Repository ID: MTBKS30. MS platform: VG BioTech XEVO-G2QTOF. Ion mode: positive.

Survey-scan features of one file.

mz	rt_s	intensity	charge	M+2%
90.504	408	2.0e2	-	-
355.104	408	1.2e2	-	-
922.440	408	3.0e2	-	-
142.121	409	1.7e2	-	-
149.934	409	1.4e2	-	-
130.968	409	1.3e2	-	-
102.012	409	2.2e2	-	-
112.520	409	1.9e2	-	-
441.297	409	1.2e2	-	-
586.283	409	1.5e2	-	-
565.207	409	4.6e2	1	-
111.521	409	2.7e2	-	-
293.215	409	1.5e2	-	-
186.980	409	1.4e2	-	-
188.959	410	1.6e2	-	-
186.956	410	1.6e2	-	-
923.433	410	1.8e2	-	-
109.100	410	1.6e2	-	-
113.016	410	1.4e2	-	-
393.245	411	3.3e2	-	-
520.219	411	2.6e2	-	-
169.973	411	2.1e2	-	-
566.232	411	1.2e2	-	-
393.235	412	3.5e2	-	-
586.235	412	3.3e2	-	-
566.196	412	1.7e2	-	-
155.107	412	1.3e2	-	-
139.987	412	2.3e2	-	-
143.038	412	2.0e2	-	-
171.137	412	1.3e2	-	-
509.189	412	4.7e2	-	-
614.257	412	2.1e2	-	-
607.148	412	2.1e2	-	-
224.164	413	2.7e2	-	-
607.171	413	2.3e2	-	-
566.220	413	2.0e2	-	-
632.285	413	1.3e2	-	-
228.200	413	2.2e2	-	-
156.990	413	1.8e2	-	-
128.948	413	1.3e2	-	-
632.265	413	1.2e2	-	-
165.984	413	1.2e2	-	-
147.928	414	1.4e2	-	-
163.038	414	4.8e2	-	-
141.985	414	1.3e2	-	-
181.121	414	4.8e2	-	-
184.983	414	2.7e2	-	-
441.302	414	2.2e2	-	-
169.979	414	1.9e2	-	-
671.345	414	4.0e2	-	-
181.117	414	2.2e2	-	-
668.226	414	2.2e2	-	-
584.264	414	2.1e2	-	-
689.359	414	2.0e2	-	-
186.959	414	1.8e2	-	-
533.225	415	4.7e2	-	-
671.336	415	1.8e2	-	-
158.963	415	3.7e2	-	-
672.350	415	2.3e2	-	-
113.018	415	1.4e2	-	-
153.126	415	2.5e2	-	-
423.290	415	2.2e2	-	-
441.295	415	1.5e2	-	-
668.241	415	1.3e2	-	-
689.350	416	2.6e2	-	-
228.195	416	3.7e2	-	-
169.974	416	2.0e2	-	-
211.171	416	2.0e2	-	-
183.134	416	1.5e2	-	-
90.501	416	1.3e2	-	-
631.270	416	2.6e2	-	-
128.949	416	1.6e2	-	-
130.966	416	1.4e2	-	-
90.507	417	2.2e2	-	-
111.520	417	1.9e2	-	-
301.287	417	1.3e2	-	-
309.206	417	1.6e2	-	-
253.211	417	1.3e2	-	-
186.984	417	1.5e2	-	-
534.214	417	1.7e2	-	-
142.122	418	2.2e2	-	-
455.280	418	2.0e2	-	-
149.927	418	1.3e2	-	-
158.152	418	4.2e2	-	-
184.985	418	2.4e2	-	-
110.019	418	2.3e2	-	-
171.148	418	1.7e2	-	-
190.958	418	1.5e2	-	-
449.111	419	2.0e2	-	-
253.216	419	1.3e2	-	-
533.227	419	2.6e2	-	-
186.980	419	1.5e2	-	-
140.996	419	1.4e2	-	-
163.041	419	3.2e2	-	-
169.978	419	2.3e2	-	-
112.520	419	1.3e2	-	-
223.059	420	1.4e2	-	-
185.153	420	2.4e2	-	-
112.517	420	1.4e2	-	-
102.013	420	1.9e2	-	-
147.929	420	1.8e2	-	-
169.974	420	1.7e2	-	-
158.154	420	1.6e2	-	-
153.129	421	1.4e2	-	-
130.964	421	1.9e2	-	-
355.104	421	1.6e2	-	-
223.987	421	1.5e2	-	-
223.064	421	2.0e2	-	-
199.167	421	1.6e2	-	-
139.987	421	2.3e2	-	-
188.958	421	1.7e2	-	-
153.125	421	1.5e2	-	-
253.209	423	1.4e2	-	-
224.164	423	2.2e2	-	-
113.016	423	2.1e2	-	-
147.117	423	1.6e2	-	-
149.131	423	1.4e2	-	-
143.041	423	2.1e2	-	-
147.932	423	1.6e2	-	-
171.992	423	1.2e2	-	-
184.984	424	4.8e2	-	-
163.038	424	3.8e2	-	-
139.986	424	2.6e2	-	-
449.107	424	2.0e2	-	-
521.243	424	1.2e2	-	-
130.048	424	1.7e2	-	-
539.279	424	1.5e2	-	-
158.959	425	4.7e2	-	-
91.504	425	1.2e2	-	-
214.086	425	1.6e2	-	-
293.207	425	1.5e2	-	-
223.989	425	1.7e2	-	-
142.123	426	1.8e2	-	-
295.230	426	1.7e2	-	-
158.960	426	3.3e2	-	-
102.010	426	1.3e2	-	-
111.521	426	2.9e2	-	-
186.979	426	1.4e2	-	-
128.952	426	1.2e2	-	-
186.957	427	1.8e2	-	-
169.975	427	2.7e2	-	-
295.223	427	1.4e2	-	-
163.041	427	3.3e2	-	-
128.948	427	1.8e2	-	-
293.204	427	1.8e2	-	-
253.216	428	1.7e2	-	-
224.171	428	1.4e2	-	-
158.962	428	4.2e2	-	-
139.990	428	3.2e2	1	-
183.136	428	1.7e2	-	-
147.117	428	1.2e2	-	-
255.154	428	2.6e2	-	-
190.957	428	1.9e2	-	-
223.986	428	1.5e2	-	-
186.954	429	1.2e2	-	-
112.516	429	1.2e2	-	-
449.102	429	1.4e2	-	-
147.930	429	1.9e2	-	-
185.156	429	1.5e2	-	-
195.136	429	1.4e2	-	-
149.131	429	1.4e2	-	-
186.980	429	2.0e2	-	-
171.990	429	1.4e2	-	-
167.141	430	1.4e2	-	-
237.184	430	1.3e2	-	-
158.960	430	3.8e2	-	-
153.126	430	2.1e2	-	-
355.098	430	1.7e2	-	-
529.195	430	1.5e2	-	-
188.955	430	1.4e2	-	-
188.961	430	1.4e2	-	-
293.209	430	1.4e2	-	-
163.037	430	3.8e2	-	-
171.147	431	1.8e2	-	-
589.212	431	1.8e2	-	-
253.212	431	1.6e2	-	-
149.928	431	1.7e2	-	-
112.519	431	1.5e2	-	-
91.502	431	1.4e2	-	-
195.993	431	1.4e2	-	-
130.047	431	2.0e2	-	-
141.982	431	1.6e2	-	-
154.990	431	1.3e2	-	-
185.151	432	1.7e2	-	-
139.990	432	1.7e2	-	-
156.992	433	1.5e2	-	-
199.171	434	2.2e2	-	-
253.214	434	1.8e2	-	-
186.956	434	1.7e2	-	-
90.504	434	3.1e2	-	-
251.202	434	2.0e2	-	-
128.951	434	1.3e2	-	-
530.309	434	1.9e2	-	-
186.979	434	1.7e2	-	-
149.932	434	1.4e2	-	-
184.987	435	2.9e2	-	-
224.165	435	2.5e2	-	-
169.973	435	1.5e2	-	-
167.145	435	1.2e2	-	-
468.236	436	2.5e2	-	-
